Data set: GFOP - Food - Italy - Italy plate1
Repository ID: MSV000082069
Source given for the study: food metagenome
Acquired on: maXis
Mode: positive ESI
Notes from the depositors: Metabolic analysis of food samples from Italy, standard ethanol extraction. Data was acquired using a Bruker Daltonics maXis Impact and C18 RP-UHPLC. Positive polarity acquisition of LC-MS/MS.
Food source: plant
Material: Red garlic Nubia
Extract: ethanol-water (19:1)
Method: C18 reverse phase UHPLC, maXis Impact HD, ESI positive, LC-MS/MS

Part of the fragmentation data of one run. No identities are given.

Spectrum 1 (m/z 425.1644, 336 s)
122.069[6] / 123.079[25] / 124.085[60] / 125.086[7] / 148.025[27] / 181.088[7] / 186.032[18] / 195.103[33] / 196.108[33] / 204.041[55] / 214.121[8] / 224.105[68] / 225.111[11] / 238.124[17] / 239.129[20] / 240.137[10] / 242.115[13] / 254.116[40] / 255.089[34] / 270.111[67] / 271.110[14] / 278.082[100] / 279.086[6] / 309.048[17] / 310.055[26] / 311.055[6] / 359.195[6] / 425.162[24]

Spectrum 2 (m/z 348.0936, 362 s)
172.116[9] / 218.013[5] / 274.074[100] / 275.077[15] / 276.071[12] / 307.054[34] / 309.056[4]

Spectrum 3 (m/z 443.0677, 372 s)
124.085[12] / 136.089[4] / 162.036[9] / 186.029[5] / 204.044[21] / 349.079[100] / 350.083[20] / 351.074[11] / 382.063[9] / 384.050[5] / 443.072[13]

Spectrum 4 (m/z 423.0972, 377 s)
124.086[7] / 162.036[10] / 204.043[10] / 225.998[7] / 349.078[100] / 350.080[18] / 351.075[9] / 382.057[14]

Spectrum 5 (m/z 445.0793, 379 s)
371.061[100] / 372.062[21] / 373.057[8] / 404.039[18]

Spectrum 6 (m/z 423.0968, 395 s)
97.010[5] / 104.984[7] / 116.050[7] / 124.085[22] / 136.020[8] / 136.039[5] / 162.037[5] / 163.041[9] / 164.050[5] / 186.033[13] / 193.002[9] / 194.009[8] / 195.033[7] / 204.043[54] / 226.002[6] / 234.038[37] / 235.048[25] / 236.043[5] / 250.033[5] / 265.023[24] / 266.028[24] / 275.082[6] / 295.057[10] / 349.079[100] / 350.079[20] / 351.076[6] / 382.071[8] / 421.083[14]

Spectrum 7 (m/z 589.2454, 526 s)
472.222[2] / 473.232[2] / 485.233[8] / 486.239[2] / 529.225[9] / 530.234[9] / 531.241[8] / 532.244[7] / 533.252[4] / 587.549[38] / 589.245[100]

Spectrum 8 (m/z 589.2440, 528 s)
446.203[5] / 447.224[10] / 460.228[10] / 461.232[8] / 485.230[5] / 505.224[11] / 529.219[11] / 530.227[5] / 531.235[5] / 533.255[100] / 534.258[21] / 564.234[7] / 565.278[5] / 587.549[62] / 589.246[97]

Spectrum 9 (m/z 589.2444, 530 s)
485.228[4] / 529.220[8] / 530.230[8] / 531.237[9] / 532.240[4] / 533.247[12] / 587.551[100] / 589.247[63]

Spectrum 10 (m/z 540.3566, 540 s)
540.356[100]

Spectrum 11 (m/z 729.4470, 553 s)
107.082[5] / 109.101[5] / 121.099[6] / 134.981[94] / 135.116[4] / 152.991[5] / 184.071[7] / 261.220[5] / 451.219[19] / 469.237[5] / 595.469[51] / 596.472[15] / 597.480[6] / 617.454[100] / 618.457[40] / 619.457[9] / 729.447[68]

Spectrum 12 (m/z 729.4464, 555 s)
107.084[5] / 121.099[8] / 134.981[78] / 152.994[5] / 161.130[4] / 184.072[15] / 261.219[5] / 451.219[9] / 469.225[4] / 595.472[53] / 596.479[18] / 597.476[9] / 617.453[100] / 618.459[44] / 619.457[10] / 729.448[61]

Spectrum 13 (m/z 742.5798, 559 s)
148.998[15] / 184.073[100] / 185.076[9] / 306.282[12] / 337.278[5] / 461.204[5] / 597.487[11] / 598.487[7] / 599.504[5] / 600.504[4] / 619.471[13] / 739.435[5] / 742.575[15]

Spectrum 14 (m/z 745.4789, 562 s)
148.996[17] / 184.072[100] / 185.075[6] / 597.489[8] / 603.528[4] / 619.470[13] / 620.471[10] / 743.583[4] / 745.472[17]

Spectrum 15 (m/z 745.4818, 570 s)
148.996[45] / 184.072[100] / 185.076[9] / 310.311[4] / 467.256[5] / 573.486[5] / 597.493[10] / 598.490[6] / 603.539[7] / 604.539[6] / 619.469[35] / 620.469[14] / 664.441[5] / 742.451[6] / 742.576[10] / 743.459[5] / 743.571[5] / 745.476[43]

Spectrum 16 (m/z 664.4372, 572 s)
133.089[4] / 664.437[100]

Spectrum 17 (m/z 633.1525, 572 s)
73.045[3] / 223.065[8] / 224.062[4] / 225.055[8] / 283.052[5] / 285.009[5] / 287.006[7] / 299.062[7] / 300.059[5] / 301.060[16] / 355.069[9] / 356.069[6] / 357.069[20] / 358.063[6] / 360.027[7] / 361.025[9] / 362.030[4] / 373.098[4] / 633.150[100]

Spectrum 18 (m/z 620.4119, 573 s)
289.942[5] / 331.954[9] / 351.959[6] / 353.957[5] / 373.964[5] / 393.970[21] / 413.976[11] / 415.973[13] / 455.988[16] / 457.985[6] / 475.994[21] / 477.986[31] / 540.006[100] / 541.008[10] / 558.015[34] / 559.021[4] / 620.411[65]

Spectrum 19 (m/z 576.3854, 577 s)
109.101[3] / 123.115[3] / 239.234[3] / 270.277[3] / 573.459[3] / 576.385[100]

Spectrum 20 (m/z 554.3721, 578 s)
107.084[2] / 551.630[13] / 552.635[2] / 554.373[100]

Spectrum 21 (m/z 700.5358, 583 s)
245.225[5] / 248.236[7] / 250.253[12] / 258.243[7] / 262.252[100] / 263.254[19] / 280.264[14] / 337.266[5] / 360.324[15] / 361.327[4] / 490.467[4] / 502.463[24] / 503.466[6] / 504.477[5] / 520.474[15] / 521.477[6] / 599.504[21] / 600.508[12] / 601.510[5] / 682.525[6]

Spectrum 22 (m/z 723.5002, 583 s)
133.101[5] / 135.114[7] / 183.039[6] / 261.218[10] / 263.235[10] / 335.259[12] / 337.268[4] / 595.477[8] / 597.489[100] / 598.491[39] / 599.493[13] / 600.501[5] / 622.486[5]

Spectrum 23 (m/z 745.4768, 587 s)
133.098[5] / 135.117[5] / 148.997[79] / 167.005[5] / 184.072[100] / 185.077[7] / 261.224[4] / 263.235[4] / 308.295[4] / 465.239[7] / 467.249[8] / 573.488[19] / 574.489[7] / 597.490[24] / 598.489[6] / 599.482[4] / 601.518[10] / 603.536[8] / 617.449[5] / 619.471[69] / 620.474[20] / 621.477[11] / 745.481[68]

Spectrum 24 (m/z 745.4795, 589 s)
109.099[6] / 133.097[5] / 135.115[7] / 148.996[80] / 167.007[6] / 184.073[100] / 261.219[4] / 263.238[6] / 465.234[11] / 467.247[8] / 571.471[5] / 573.492[21] / 574.494[6] / 597.487[34] / 598.485[11] / 601.521[7] / 602.524[5] / 603.529[10] / 619.471[60] / 620.473[27] / 621.477[6] / 637.467[4] / 742.575[6] / 745.479[69]

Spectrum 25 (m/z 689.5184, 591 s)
239.242[4] / 437.202[4] / 573.489[25] / 574.489[6] / 595.468[15] / 689.518[100]

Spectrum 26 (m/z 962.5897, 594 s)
681.345[6] / 682.349[2] / 683.362[4] / 684.361[1] / 799.536[1] / 962.591[100]

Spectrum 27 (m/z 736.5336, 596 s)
134.981[2] / 261.221[1] / 554.507[1] / 556.466[1] / 597.485[4] / 598.487[1] / 599.489[2] / 620.481[1] / 621.474[2] / 622.475[1] / 732.463[1] / 733.473[2] / 734.472[1] / 736.536[100]

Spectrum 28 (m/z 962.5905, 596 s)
335.255[1] / 598.488[1] / 681.344[9] / 682.346[3] / 683.360[5] / 684.367[2] / 736.527[3] / 799.548[2] / 959.685[1] / 962.591[100]

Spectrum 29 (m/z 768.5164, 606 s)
109.101[4] / 121.101[4] / 169.025[6] / 184.072[36] / 195.002[13] / 261.223[4] / 263.232[5] / 595.471[9] / 597.487[100] / 598.492[46] / 599.494[9]

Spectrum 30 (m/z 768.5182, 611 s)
169.025[6] / 184.073[28] / 195.002[15] / 261.220[7] / 263.237[6] / 337.275[4] / 597.487[100] / 598.490[44] / 599.491[9]
